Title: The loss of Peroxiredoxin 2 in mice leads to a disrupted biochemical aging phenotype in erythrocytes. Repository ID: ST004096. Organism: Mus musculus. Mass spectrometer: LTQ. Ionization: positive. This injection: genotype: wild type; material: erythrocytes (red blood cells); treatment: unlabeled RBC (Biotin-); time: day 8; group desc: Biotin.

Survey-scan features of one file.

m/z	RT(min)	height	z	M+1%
633.3	5.21	2.5e4	-	-
364.4	5.21	2.0e4	-	-
566.4	5.21	1.3e4	-	-
320.2	5.21	7.8e4	-	-
240.2	5.21	4.2e4	-	-
374.2	5.21	3.7e4	-	-
495.8	5.21	3.3e4	-	-
690.2	5.21	1.6e4	-	-
486.5	5.21	1.5e4	-	-
250.1	5.21	1.4e4	-	-
197.1	5.22	6.7e4	-	-
235.2	5.22	5.7e4	-	-
762.5	5.22	4.8e4	-	-
679.5	5.22	4.0e4	1	31
281.3	5.22	4.0e4	-	-
782.3	5.22	2.8e4	-	-
443.1	5.22	1.9e4	-	-
815.1	5.22	1.8e4	-	-
137.1	5.22	1.6e4	-	-
557.4	5.22	1.6e4	-	-
880.0	5.22	1.4e4	-	-
893.5	5.22	1.4e4	-	-
822.3	5.23	3.5e4	-	-
552.2	5.23	3.2e4	1	39
502.1	5.23	2.3e4	-	-
214.3	5.23	2.1e4	-	-
526.2	5.23	1.5e4	-	-
162.1	5.23	1.2e4	-	-
368.3	5.24	8.5e4	-	-
172.2	5.24	4.3e4	-	-
242.2	5.24	3.7e4	-	-
478.4	5.24	3.2e4	-	-
612.4	5.24	2.4e4	-	-
134.2	5.24	2.3e4	-	-
568.4	5.24	2.0e4	-	-
333.1	5.24	1.7e4	-	-
538.1	5.24	1.7e4	-	-
556.5	5.24	1.6e4	-	-
483.5	5.24	1.6e4	-	-
565.5	5.24	1.5e4	-	-
